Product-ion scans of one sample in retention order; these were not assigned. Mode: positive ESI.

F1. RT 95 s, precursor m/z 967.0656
(145.0460,115)
(150.0221,103)
(187.0573,82)
(188.0782,144)
(195.0773,86)
(249.0643,95)
(306.0787,109)
(331.1868,111)
(472.1910,97)
(565.6855,128)
(625.0040,74)
(646.9548,80)
(691.7704,84)
(711.8682,97)
(712.0380,107)
(744.9350,78)
(756.9679,78)
(789.1714,111)
(843.7185,89)
(848.7029,86)
(852.9124,101)
(878.1403,109)
(922.0103,1000)
(923.9681,103)
(924.0155,86)
(958.7300,78)
(959.9676,97)
(960.0107,101)

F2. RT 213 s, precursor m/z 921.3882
(138.0585,558)
(186.0770,469)
(325.2159,398)
(335.7275,398)
(485.1938,416)
(546.2488,469)
(580.1729,496)
(605.0195,389)
(615.0103,451)
(632.2500,469)
(640.2725,372)
(661.1222,460)
(694.0387,398)
(698.7703,398)
(725.5632,442)
(726.8489,531)
(733.2833,407)
(736.4194,434)
(790.0031,460)
(793.8572,389)
(799.1700,558)
(807.2994,496)
(812.1639,442)
(841.8943,389)
(849.7392,389)
(852.7899,372)
(908.3903,496)
(921.3766,1000)

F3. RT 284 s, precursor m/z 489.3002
(99.0409,319)
(126.0794,333)
(133.0592,553)
(135.0754,390)
(136.9602,362)
(170.1168,404)
(201.1290,369)
(226.8727,355)
(234.9038,362)
(235.1232,319)
(247.1702,404)
(305.0070,376)
(319.0301,333)
(332.2405,340)
(347.7696,312)
(353.1729,461)
(366.2470,355)
(413.2685,738)
(417.1350,326)
(426.2540,440)
(452.1715,369)
(454.8341,319)
(462.2875,376)
(470.2990,660)
(470.9094,369)
(474.2670,333)
(474.3276,319)
(489.3010,1000)

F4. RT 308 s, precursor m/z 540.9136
(121.0259,70)
(153.0006,288)
(200.9557,173)
(202.9510,134)
(209.9515,78)
(210.0668,165)
(226.0637,96)
(274.0292,145)
(290.0078,61)
(315.9626,65)
(352.9467,758)
(353.9525,85)
(354.9436,750)
(355.9477,208)
(378.0160,61)
(379.0328,427)
(379.0938,82)
(380.0369,264)
(381.0301,1000)
(381.0778,67)
(382.0327,247)
(388.1692,63)
(444.9261,158)
(445.9274,106)
(456.9403,70)
(458.9459,69)
(538.9138,238)
(540.9140,381)

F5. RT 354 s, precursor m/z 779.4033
(86.0934,42)
(111.0773,54)
(119.0901,74)
(142.9423,44)
(203.1072,46)
(225.1902,53)
(263.2401,66)
(298.2957,50)
(299.2765,44)
(303.2278,1000)
(303.2980,62)
(304.2326,199)
(305.2537,47)
(306.1608,57)
(321.2462,78)
(323.2407,48)
(345.2129,43)
(365.1382,125)
(401.3723,62)
(407.1315,53)
(415.2033,50)
(415.2332,48)
(437.1883,132)
(438.2014,58)
(473.1164,54)
(496.2032,46)
(605.3433,45)
(666.3624,57)

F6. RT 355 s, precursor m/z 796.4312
(113.0957,44)
(155.1763,52)
(187.8031,35)
(231.1413,42)
(245.2396,50)
(282.2511,37)
(298.2723,115)
(303.2294,1000)
(304.1815,37)
(304.2313,229)
(305.2373,70)
(321.2378,42)
(337.2014,37)
(338.1947,40)
(396.2646,40)
(398.2641,42)
(401.1852,36)
(417.1645,97)
(417.2377,38)
(419.2286,46)
(423.1776,55)
(437.1907,57)
(439.2076,36)
(444.9431,49)
(471.3410,36)
(515.8232,42)
(527.2034,38)
(745.4079,38)

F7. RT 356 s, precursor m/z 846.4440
(101.0610,83)
(119.0853,499)
(120.0882,108)
(133.0592,72)
(135.0793,255)
(173.0932,57)
(182.1100,64)
(184.0755,106)
(190.0436,64)
(281.1387,159)
(282.1425,55)
(284.8754,64)
(298.9553,58)
(303.2325,105)
(319.1971,60)
(337.1049,93)
(366.2091,61)
(381.8821,55)
(397.2021,57)
(415.2088,1000)
(416.2108,301)
(432.2440,55)
(433.2347,93)
(435.1749,55)
(437.1965,162)
(465.3315,62)
(568.1284,60)
(589.0656,57)

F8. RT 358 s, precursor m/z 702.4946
(45.9242,46)
(97.1057,44)
(100.9990,49)
(119.0835,44)
(120.0878,50)
(129.9567,47)
(198.9220,52)
(268.2565,47)
(287.2791,72)
(287.8083,49)
(288.2891,1000)
(289.2935,188)
(290.2950,49)
(303.2284,74)
(305.2847,52)
(325.0979,45)
(336.2853,56)
(337.1498,52)
(354.9832,48)
(357.0310,48)
(366.1403,45)
(383.1024,47)
(399.2164,45)
(437.1897,198)
(438.2010,62)
(438.2842,52)
(448.2530,60)
(487.8912,51)

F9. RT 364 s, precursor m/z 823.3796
(105.0666,151)
(119.0879,122)
(120.0900,105)
(132.1116,105)
(161.0095,118)
(164.9249,172)
(190.9928,143)
(265.7449,147)
(279.1138,105)
(281.1332,105)
(286.3096,130)
(290.8514,103)
(299.1957,107)
(347.0952,109)
(367.3128,143)
(405.2883,109)
(412.2487,107)
(415.2047,107)
(417.2120,103)
(437.1916,1000)
(437.2892,105)
(438.1985,295)
(438.4175,116)
(440.7973,103)
(441.1020,105)
(453.1737,132)
(456.7352,103)
(538.6937,107)

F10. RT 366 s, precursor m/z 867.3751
(83.0859,123)
(227.1990,76)
(293.2054,75)
(316.3196,95)
(321.2422,85)
(339.1089,83)
(339.2407,75)
(350.1273,104)
(416.3922,93)
(417.2403,83)
(437.1871,156)
(438.2017,118)
(439.2002,76)
(452.2519,91)
(453.1101,91)
(453.1671,1000)
(454.1688,154)
(455.1787,88)
(458.2997,90)
(487.2811,99)
(489.3104,80)
(495.1893,80)
(548.2070,101)
(566.1396,86)
(607.5701,111)
(608.5406,85)
(719.0676,76)
(865.1414,85)

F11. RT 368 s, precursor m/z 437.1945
(84.0163,61)
(105.0729,52)
(107.0853,117)
(108.0894,56)
(119.0858,72)
(120.0749,62)
(125.0016,56)
(133.1005,69)
(137.0905,130)
(139.0713,60)
(152.9828,73)
(161.0172,74)
(179.0355,66)
(184.0735,53)
(244.1109,59)
(250.9316,60)
(252.2527,60)
(254.1125,58)
(264.2673,67)
(303.1199,121)
(304.1240,75)
(317.1619,58)
(321.1214,60)
(342.9969,60)
(343.2362,57)
(414.1404,52)
(435.2189,53)
(437.1938,1000)

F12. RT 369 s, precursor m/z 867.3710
(437.1982,34)
(453.1689,1000)
(454.1707,307)
(455.1681,156)
(456.1815,48)

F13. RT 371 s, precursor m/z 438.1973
(98.0600,54)
(107.0872,71)
(119.0828,77)
(120.0855,55)
(140.0668,77)
(188.1489,57)
(201.0808,54)
(225.0169,56)
(259.0889,126)
(259.1177,62)
(273.1087,52)
(290.1701,73)
(299.2676,79)
(301.1826,67)
(303.1196,107)
(303.1516,128)
(304.1463,77)
(316.1356,55)
(325.0439,80)
(337.2590,54)
(354.0958,74)
(376.1231,62)
(393.0167,67)
(397.8193,67)
(407.1804,61)
(419.1954,69)
(435.2388,71)
(438.1964,1000)

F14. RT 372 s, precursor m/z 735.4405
(121.0962,47)
(145.0460,73)
(174.0960,55)
(184.0688,123)
(204.0883,53)
(240.1174,59)
(261.1118,48)
(263.9234,77)
(267.1496,57)
(295.1417,46)
(300.2863,48)
(307.2325,46)
(318.1072,60)
(318.2474,49)
(318.3004,251)
(319.3014,66)
(321.2049,53)
(321.2384,46)
(406.0566,56)
(437.1935,1000)
(437.2733,142)
(438.1980,211)
(439.1989,59)
(479.2578,61)
(505.2542,46)
(520.0658,48)
(545.2505,56)
(589.8898,56)

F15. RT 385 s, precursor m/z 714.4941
(131.0809,85)
(173.1245,85)
(189.0118,113)
(211.2353,86)
(282.0807,139)
(282.2770,1000)
(282.3145,96)
(283.2800,289)
(295.2308,116)
(296.0853,89)
(300.2882,83)
(301.1737,147)
(301.2969,172)
(302.1359,91)
(302.2983,110)
(303.1389,129)
(304.1848,99)
(311.1409,100)
(316.3183,105)
(328.9624,83)
(335.9138,94)
(337.1682,132)
(361.2767,83)
(362.1803,107)
(393.2143,115)
(437.1927,490)
(525.2927,86)
(619.5203,89)

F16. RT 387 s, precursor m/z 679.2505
(149.0621,48)
(161.0954,67)
(164.9276,54)
(165.1115,46)
(263.2378,62)
(267.0753,49)
(322.7870,57)
(337.1058,553)
(338.1109,99)
(357.1515,51)
(359.2432,57)
(361.8665,66)
(362.2206,50)
(362.9488,53)
(365.1356,1000)
(366.1424,270)
(368.1457,65)
(383.1689,61)
(387.0933,57)
(394.2242,64)
(395.2945,54)
(418.1467,47)
(427.0918,49)
(437.1934,129)
(438.1914,80)
(467.1728,48)
(543.2527,45)
(606.1799,49)

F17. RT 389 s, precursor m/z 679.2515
(135.0824,123)
(163.0762,141)
(164.9302,115)
(175.0944,113)
(186.0773,125)
(227.2083,133)
(251.0324,125)
(256.9883,119)
(262.8915,117)
(267.1261,113)
(292.2463,109)
(337.1048,508)
(339.2448,111)
(361.2313,117)
(363.2513,137)
(364.2793,133)
(365.1339,1000)
(366.0380,115)
(366.1382,312)
(400.8390,121)
(437.1973,313)
(438.1958,240)
(475.3501,125)
(476.9637,117)
(523.4631,119)
(570.2388,111)
(589.2682,119)
(677.3688,135)

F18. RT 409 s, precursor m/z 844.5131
(83.0607,118)
(104.1054,167)
(120.9697,106)
(146.9847,106)
(184.0726,1000)
(357.1479,114)
(371.1574,188)
(373.1921,110)
(410.1982,103)
(457.2117,101)
(459.2501,310)
(460.2534,207)
(475.2030,101)
(499.2591,105)
(507.2008,101)
(518.3214,836)
(519.3231,407)
(533.2320,101)
(544.3353,114)
(545.3313,101)
(545.3911,101)
(546.3199,105)
(567.9677,101)
(610.3131,103)
(641.0187,118)
(656.6235,97)
(661.6182,110)
(662.6100,124)

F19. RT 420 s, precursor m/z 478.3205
(95.0850,64)
(120.9629,52)
(121.1029,63)
(130.0723,62)
(149.0546,52)
(149.0935,50)
(154.1255,54)
(156.0763,53)
(181.0277,50)
(209.0912,54)
(251.1549,94)
(256.9784,50)
(285.1469,62)
(290.0586,57)
(294.1796,50)
(305.2187,52)
(308.2886,58)
(314.9776,57)
(329.1987,53)
(330.2000,54)
(344.2107,57)
(347.3543,56)
(379.2099,61)
(392.3749,53)
(393.1904,60)
(410.7731,51)
(434.2623,70)
(478.3212,1000)

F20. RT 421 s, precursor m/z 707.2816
(133.0912,77)
(142.9470,71)
(146.0990,73)
(184.0713,118)
(186.0826,65)
(203.1298,61)
(255.2385,60)
(264.2791,66)
(283.1701,69)
(293.2075,91)
(304.8439,58)
(306.2827,69)
(317.2077,70)
(321.2530,64)
(323.1941,60)
(325.3131,66)
(339.2958,78)
(356.2053,61)
(363.2554,76)
(365.1372,1000)
(366.1365,379)
(366.2051,57)
(385.2043,78)
(407.1835,71)
(417.2852,58)
(437.2280,61)
(446.3739,76)
(516.8122,70)

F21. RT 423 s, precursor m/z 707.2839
(127.1508,100)
(133.0645,108)
(147.1027,108)
(163.1099,92)
(164.9276,154)
(184.0719,260)
(195.1386,85)
(196.2286,83)
(255.2417,97)
(271.1092,105)
(295.1558,95)
(321.2353,105)
(330.0594,89)
(356.8134,82)
(361.2315,129)
(362.2372,91)
(365.1359,1000)
(365.2365,111)
(366.1382,256)
(407.1913,107)
(411.1361,85)
(411.2490,88)
(437.2015,122)
(531.2596,88)
(563.5008,126)
(564.5143,91)
(566.5413,89)
(605.5533,88)

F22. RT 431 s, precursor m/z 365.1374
(93.0417,102)
(105.0331,376)
(121.1031,125)
(131.0765,92)
(136.8302,169)
(137.0960,125)
(141.0027,132)
(166.1452,90)
(171.0127,148)
(173.1300,95)
(179.0676,118)
(187.0767,127)
(191.1058,88)
(200.1298,95)
(223.1310,99)
(240.1644,85)
(253.1630,159)
(256.2116,109)
(259.2272,109)
(282.2648,120)
(283.1237,139)
(305.2020,92)
(319.1975,85)
(323.2626,90)
(347.2551,118)
(350.3476,85)
(363.1575,95)
(365.1350,1000)

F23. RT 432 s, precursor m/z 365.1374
(83.0463,135)
(93.0685,151)
(96.0705,155)
(97.0707,114)
(104.1093,144)
(105.0322,132)
(106.0343,162)
(123.0765,139)
(123.1196,144)
(124.1275,128)
(125.1259,151)
(129.9932,110)
(133.0984,116)
(142.9235,146)
(163.0820,123)
(165.1168,110)
(185.1243,116)
(191.0041,114)
(193.0618,130)
(194.1516,135)
(229.1242,126)
(243.0985,155)
(253.1219,155)
(257.1320,139)
(279.2372,121)
(289.2506,121)
(290.1879,121)
(365.1356,1000)

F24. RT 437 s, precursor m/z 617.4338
(112.0749,81)
(119.0815,76)
(130.8716,96)
(131.0650,92)
(133.0894,106)
(177.1118,150)
(218.1496,76)
(227.2052,121)
(265.2560,83)
(299.2007,77)
(300.2041,96)
(317.2065,271)
(319.2228,309)
(320.2207,94)
(321.2404,1000)
(322.2423,157)
(335.2116,78)
(338.2166,83)
(339.2081,81)
(341.3036,293)
(342.3051,117)
(343.2246,87)
(351.2183,81)
(365.1333,81)
(365.1599,81)
(368.2546,78)
(376.9067,78)
(583.3247,108)

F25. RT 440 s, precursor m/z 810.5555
(89.0546,90)
(98.9852,87)
(133.0811,217)
(140.9905,104)
(148.0128,102)
(177.1106,167)
(178.8384,102)
(184.0731,1000)
(191.1061,90)
(247.2003,86)
(290.0990,101)
(291.2309,197)
(336.2596,170)
(341.3080,317)
(397.2367,99)
(420.2298,90)
(465.3049,109)
(466.3260,104)
(482.3231,228)
(484.3322,92)
(504.2940,95)
(526.2828,93)
(546.3502,108)
(558.2025,86)
(793.5156,89)
(793.5551,135)
(794.5348,108)
(810.5512,93)

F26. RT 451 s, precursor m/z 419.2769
(98.0306,97)
(105.0687,92)
(111.0482,88)
(118.0901,109)
(122.0718,114)
(132.1002,100)
(134.1115,112)
(135.0824,95)
(142.9471,92)
(147.1172,90)
(159.1209,93)
(163.0820,88)
(163.1252,132)
(184.0739,328)
(191.1001,88)
(195.0803,100)
(197.1431,100)
(265.2172,102)
(266.8772,144)
(272.0393,110)
(276.1298,95)
(293.1338,121)
(297.2701,105)
(348.1925,104)
(355.1558,102)
(361.2315,104)
(401.7030,92)
(419.2787,1000)

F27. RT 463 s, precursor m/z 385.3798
(88.8708,76)
(95.0843,82)
(96.0897,80)
(114.9677,68)
(119.0834,60)
(121.0994,71)
(122.0694,55)
(124.0894,68)
(124.1271,58)
(134.1089,64)
(135.1241,74)
(148.1192,66)
(158.8348,57)
(162.1362,58)
(184.0731,63)
(188.9787,58)
(199.1910,55)
(204.1223,77)
(240.2652,68)
(264.2722,65)
(268.2749,55)
(288.1419,78)
(307.3195,68)
(324.3265,1000)
(325.3267,198)
(325.3700,57)
(333.3315,72)
(366.2920,68)

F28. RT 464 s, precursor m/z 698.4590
(91.0637,158)
(136.0798,147)
(149.1323,140)
(184.0746,1000)
(186.0747,228)
(190.0872,170)
(207.1955,170)
(222.1310,166)
(265.1665,158)
(296.2801,154)
(321.2386,210)
(334.3197,179)
(337.2738,142)
(339.0979,147)
(339.2834,145)
(343.2220,187)
(344.2198,147)
(359.2014,142)
(371.1629,142)
(390.3026,158)
(395.2402,198)
(401.2601,196)
(456.1786,151)
(550.3610,184)
(609.9045,147)
(659.2330,161)
(659.2849,175)
(664.4454,247)

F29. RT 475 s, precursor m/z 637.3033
(155.0374,208)
(158.1367,179)
(163.0792,156)
(163.9460,161)
(184.0716,267)
(189.1656,179)
(229.1235,185)
(233.1489,166)
(239.0511,161)
(321.2393,193)
(322.2848,156)
(327.3236,164)
(329.2469,179)
(337.0228,362)
(337.2700,190)
(355.2039,232)
(361.2725,272)
(365.2771,187)
(393.0871,443)
(469.1087,303)
(525.1766,451)
(577.3898,158)
(581.2442,1000)
(582.2410,259)
(583.2397,190)
(619.0248,164)
(635.4131,224)
(637.3054,712)

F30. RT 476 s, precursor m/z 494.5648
(81.0671,124)
(104.1070,114)
(121.1050,102)
(140.0705,104)
(175.1388,102)
(184.0716,95)
(199.1349,97)
(203.1806,117)
(205.0607,121)
(231.0986,93)
(238.1839,107)
(249.0956,92)
(258.0788,102)
(261.0379,105)
(263.8072,95)
(267.1302,104)
(324.1808,97)
(339.8046,90)
(341.3109,92)
(351.1954,114)
(385.0461,98)
(413.3213,161)
(439.8376,98)
(441.4190,93)
(441.8051,122)
(455.6649,88)
(478.5531,92)
(494.5634,1000)

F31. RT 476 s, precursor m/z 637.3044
(144.1090,151)
(171.1006,170)
(214.9259,156)
(219.0722,158)
(265.1390,136)
(307.2255,141)
(321.2099,144)
(321.2400,234)
(322.2117,146)
(335.2554,146)
(336.2814,139)
(337.0210,275)
(337.2006,211)
(337.2338,201)
(338.1467,156)
(348.2216,141)
(351.2736,139)
(355.2204,160)
(369.1835,141)
(392.3235,139)
(393.0926,182)
(497.4055,146)
(525.1780,179)
(581.2445,1000)
(582.2421,256)
(634.4491,175)
(635.4098,191)
(637.2972,507)

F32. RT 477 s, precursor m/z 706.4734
(132.1000,122)
(133.0829,193)
(147.0806,110)
(167.1095,102)
(177.1147,100)
(184.0727,1000)
(247.2075,193)
(253.1465,102)
(259.1721,100)
(262.0505,105)
(279.1501,107)
(283.2668,114)
(297.1668,115)
(298.2643,136)
(307.2604,100)
(311.2559,110)
(322.2367,161)
(335.2542,112)
(350.2571,146)
(351.2773,103)
(361.1780,186)
(363.2984,168)
(393.2296,120)
(408.2747,151)
(473.1415,151)
(485.2863,122)
(563.5005,227)
(564.5043,156)

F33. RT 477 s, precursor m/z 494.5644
(109.1043,76)
(119.0858,61)
(127.0722,72)
(140.0682,65)
(146.1637,58)
(149.0303,68)
(149.1156,70)
(153.0759,71)
(155.0088,57)
(165.1342,71)
(179.1044,68)
(183.0437,86)
(184.0741,118)
(185.0859,56)
(211.1341,71)
(219.2075,72)
(223.0947,55)
(229.0062,89)
(231.1771,69)
(242.2811,68)
(276.1558,75)
(280.2238,58)
(321.1635,73)
(321.2364,65)
(331.2228,67)
(413.3258,144)
(451.2787,64)
(494.5635,1000)

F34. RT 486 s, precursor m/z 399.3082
(81.0742,109)
(93.0672,100)
(95.0801,99)
(109.1022,122)
(118.0920,152)
(123.1158,106)
(128.9817,102)
(129.0585,109)
(145.0962,100)
(147.0807,156)
(166.8372,100)
(175.1480,124)
(179.1788,108)
(180.2341,120)
(184.0730,183)
(195.1771,129)
(217.0907,122)
(267.2958,113)
(271.9535,100)
(296.1430,104)
(297.3073,122)
(301.2930,111)
(305.2844,111)
(317.2392,195)
(334.3558,108)
(351.2773,106)
(397.4030,118)
(399.3077,1000)

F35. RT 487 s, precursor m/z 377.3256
(96.0761,671)
(105.0726,848)
(107.0810,722)
(109.0316,709)
(117.0660,595)
(124.9990,646)
(126.0301,747)
(145.1010,810)
(151.0732,975)
(153.0685,696)
(166.0601,607)
(177.0935,620)
(179.0431,646)
(182.0794,709)
(190.1008,1000)
(195.1325,823)
(196.1002,620)
(209.1341,583)
(225.1152,747)
(243.2013,671)
(247.1730,874)
(249.2399,583)
(251.0413,595)
(264.2755,696)
(313.0892,607)
(329.2369,747)
(334.2867,607)
(375.2908,734)

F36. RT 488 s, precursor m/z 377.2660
(82.0636,673)
(91.0543,519)
(94.0644,548)
(107.0503,481)
(107.0884,702)
(109.1002,596)
(113.0936,596)
(125.0013,673)
(139.0689,461)
(141.0969,500)
(148.0807,596)
(160.0776,490)
(165.1037,625)
(165.1216,510)
(167.0814,644)
(169.0683,664)
(182.0871,1000)
(189.1265,471)
(230.1481,567)
(248.0866,490)
(249.2245,625)
(282.1440,481)
(291.0955,577)
(294.2241,500)
(305.2153,606)
(359.3297,471)
(361.3106,519)
(375.3493,490)

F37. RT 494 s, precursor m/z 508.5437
(97.1035,60)
(98.0637,65)
(102.0911,62)
(105.0724,65)
(113.1024,55)
(121.0982,64)
(132.1020,124)
(132.9968,61)
(155.0866,68)
(168.0922,55)
(173.0768,59)
(182.1039,72)
(184.0750,65)
(214.1888,65)
(240.2833,66)
(256.2630,205)
(266.2953,70)
(270.3066,66)
(282.3097,64)
(284.2947,114)
(284.3411,65)
(331.2185,59)
(369.3348,155)
(370.3368,77)
(383.4127,58)
(409.2706,57)
(451.3379,56)
(508.5434,1000)

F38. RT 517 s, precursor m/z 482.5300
(96.0859,104)
(110.0741,161)
(113.0196,101)
(131.0899,99)
(133.0844,108)
(136.1193,112)
(145.1012,132)
(146.8592,99)
(151.0782,101)
(170.1841,117)
(171.1216,135)
(177.1678,141)
(184.0733,101)
(195.0968,108)
(205.1747,99)
(206.1953,108)
(226.2548,117)
(227.2577,117)
(254.2843,197)
(257.1857,102)
(283.1868,113)
(290.2516,130)
(325.2234,102)
(341.3083,163)
(378.2584,99)
(464.5184,272)
(480.5500,252)
(482.5300,1000)

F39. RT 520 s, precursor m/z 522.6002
(91.0544,53)
(95.0872,57)
(130.0952,55)
(145.0631,53)
(154.0814,51)
(167.0586,52)
(172.1166,54)
(181.1083,54)
(183.0798,65)
(184.0711,65)
(221.1282,58)
(245.1402,55)
(247.1643,53)
(252.2624,51)
(254.2527,61)
(265.2077,79)
(267.2868,53)
(270.3141,106)
(285.2046,80)
(381.3247,55)
(393.0808,52)
(403.2586,65)
(448.4306,57)
(452.3116,70)
(484.2678,55)
(520.2394,55)
(520.3936,53)
(522.5999,1000)

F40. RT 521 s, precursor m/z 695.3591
(83.0879,165)
(133.0891,137)
(165.1128,346)
(165.1371,150)
(184.0710,287)
(197.2520,148)
(239.0564,141)
(285.1406,152)
(343.2179,128)
(349.2294,128)
(362.2184,154)
(365.2322,128)
(372.2173,135)
(393.0851,146)
(413.3116,161)
(484.2806,150)
(525.1806,322)
(581.2441,928)
(582.2481,270)
(637.3072,730)
(637.4164,133)
(638.3094,293)
(639.3080,241)
(659.2900,1000)
(659.4279,130)
(692.3097,394)
(692.5134,204)
(693.5195,252)

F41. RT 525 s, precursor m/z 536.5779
(88.0782,67)
(111.1141,65)
(124.1204,52)
(140.0622,51)
(145.0030,50)
(147.1147,52)
(151.1515,51)
(184.0723,55)
(185.0103,57)
(219.0988,59)
(237.1575,49)
(272.1276,50)
(282.2769,59)
(283.0949,51)
(284.2969,119)
(306.2754,60)
(309.2814,64)
(333.2086,53)
(366.3709,58)
(397.3668,174)
(398.3752,104)
(429.3045,57)
(433.0772,50)
(477.3590,75)
(489.3325,50)
(504.4328,52)
(520.5786,87)
(536.5767,1000)

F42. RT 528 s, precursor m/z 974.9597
(117.0853,153)
(204.1052,143)
(333.2725,230)
(334.2829,162)
(335.2222,230)
(336.1312,143)
(336.1897,247)
(337.1016,203)
(337.1971,358)
(337.2323,203)
(337.2629,143)
(337.3062,174)
(339.1788,249)
(339.2490,218)
(341.2973,153)
(354.2826,148)
(438.2003,167)
(491.3785,153)
(630.6263,162)
(637.3075,1000)
(638.3021,651)
(650.6229,218)
(654.3309,169)
(658.9769,162)
(659.2786,843)
(659.7765,160)
(660.2942,286)
(660.4525,160)

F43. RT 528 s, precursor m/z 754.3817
(77.0185,81)
(86.0943,87)
(87.0457,81)
(98.9833,76)
(116.0701,105)
(118.0882,281)
(139.0663,85)
(184.0731,1000)
(204.0839,195)
(263.2358,126)
(301.2997,78)
(337.2715,177)
(372.2903,105)
(373.2755,89)
(431.4482,77)
(581.2346,78)
(599.5078,164)
(617.5148,87)
(618.5219,154)
(637.3196,134)
(657.4563,96)
(657.5038,397)
(658.5076,140)
(659.2889,129)
(659.5078,95)
(675.5197,275)
(751.4843,135)
(752.4905,116)

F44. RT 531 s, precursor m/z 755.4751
(104.1071,41)
(119.0510,42)
(132.1001,39)
(133.0821,59)
(138.0580,40)
(173.1323,40)
(184.0743,1000)
(185.0768,71)
(188.1246,40)
(247.2045,38)
(269.1909,40)
(282.2744,40)
(335.1709,40)
(337.2743,56)
(339.2945,43)
(363.3501,40)
(367.3624,46)
(372.2921,53)
(389.2981,39)
(502.3145,40)
(573.4756,50)
(642.2869,48)
(657.5078,389)
(658.5079,161)
(659.5120,71)
(659.5886,54)
(675.5176,122)
(676.5237,92)

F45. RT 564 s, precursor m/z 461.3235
(98.1054,98)
(109.0608,81)
(118.0879,124)
(122.0674,93)
(124.0830,97)
(125.0681,111)
(127.0701,74)
(141.0851,71)
(148.0831,78)
(151.1492,104)
(184.0707,111)
(189.9832,83)
(225.0917,117)
(254.9972,66)
(267.1987,78)
(269.0540,66)
(283.2103,95)
(285.2277,83)
(319.3107,71)
(325.1375,71)
(370.2790,88)
(375.2259,111)
(401.3443,67)
(405.2964,79)
(415.3587,97)
(429.3417,73)
(431.3417,74)
(461.3241,1000)

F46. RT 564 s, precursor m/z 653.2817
(86.0934,121)
(99.0234,207)
(102.0968,138)
(124.0830,174)
(171.9521,109)
(184.0747,262)
(255.0186,106)
(256.1889,122)
(273.0390,189)
(287.3062,107)
(293.2081,111)
(329.0956,264)
(351.2219,106)
(353.0036,238)
(357.2844,106)
(385.1612,107)
(409.0643,459)
(429.3541,107)
(442.0838,106)
(509.5309,106)
(541.1571,692)
(542.1578,331)
(543.1553,129)
(597.2188,1000)
(598.2293,326)
(599.2184,194)
(651.3971,148)
(653.2853,331)

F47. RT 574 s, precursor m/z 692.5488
(95.0751,81)
(138.0571,224)
(139.0358,77)
(178.0920,72)
(184.0736,1000)
(185.0765,106)
(186.0778,121)
(195.1353,80)
(199.0926,74)
(264.2659,80)
(265.3071,72)
(296.1530,87)
(315.2769,77)
(351.2434,78)
(361.3108,77)
(368.2918,83)
(419.3903,78)
(505.4323,88)
(508.5744,76)
(515.4426,122)
(546.5225,77)
(549.4945,133)
(551.4976,294)
(552.5095,93)
(575.5150,89)
(631.4386,84)
(690.5083,111)
(690.7689,105)

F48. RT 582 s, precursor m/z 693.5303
(97.0335,100)
(100.8854,91)
(101.0727,185)
(109.1046,89)
(111.1154,111)
(116.0727,94)
(118.0816,100)
(124.9963,100)
(128.0289,97)
(163.0594,102)
(169.8009,92)
(184.0735,720)
(185.0790,131)
(199.0711,94)
(205.0869,114)
(309.2786,136)
(391.3528,100)
(395.2683,121)
(401.3371,115)
(440.4269,115)
(517.3918,101)
(549.4818,115)
(552.4956,94)
(690.3862,114)
(690.7820,114)
(691.1690,107)
(691.5154,341)
(693.5297,1000)

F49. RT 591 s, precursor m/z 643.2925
(111.1131,14)
(138.0533,16)
(146.0365,14)
(162.9575,13)
(184.0329,16)
(184.1354,15)
(193.1443,13)
(215.0805,15)
(223.0831,18)
(281.1244,35)
(336.1797,30)
(337.1745,30)
(373.3222,13)
(454.1288,18)
(510.1880,19)
(510.2758,13)
(511.1909,14)
(512.1964,26)
(565.2509,13)
(566.2445,16)
(567.2532,31)
(568.2722,16)
(622.3179,18)
(623.3154,31)
(624.3181,15)
(633.5209,18)
(641.5182,17)
(643.2935,1000)

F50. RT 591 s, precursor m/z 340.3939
(79.0556,102)
(93.0664,80)
(109.1044,83)
(120.0922,63)
(122.1091,90)
(135.1008,80)
(137.0927,60)
(149.1299,72)
(150.0660,83)
(153.1230,75)
(158.1494,118)
(170.1556,68)
(183.1737,92)
(184.0706,66)
(240.2316,89)
(267.1954,63)
(269.1844,62)
(279.2699,76)
(284.2984,60)
(285.2209,72)
(296.0544,60)
(296.3384,67)
(296.8313,67)
(297.1714,67)
(298.3091,406)
(299.3068,138)
(338.3564,68)
(340.3943,1000)

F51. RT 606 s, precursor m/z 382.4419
(93.0674,113)
(96.0452,131)
(97.1001,109)
(109.1005,215)
(123.1185,312)
(124.9994,111)
(126.0930,115)
(146.0993,127)
(159.1136,121)
(171.1219,117)
(173.1379,123)
(178.1750,131)
(184.0746,269)
(221.1933,113)
(226.2461,250)
(227.2535,111)
(231.8221,113)
(244.2588,199)
(264.2693,139)
(265.2726,131)
(272.2978,129)
(284.3023,150)
(303.2569,113)
(324.3142,111)
(349.3215,123)
(363.3281,115)
(380.2940,225)
(382.4424,1000)

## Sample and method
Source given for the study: Pseudomonas aeruginosa group
MS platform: maXis
Sample: material: sputum culture in artificial CF medium; health: cystic fibrosis; setting: pH 5
Dataset: WinCF pH Experiments
Tags: cystic fibrosis
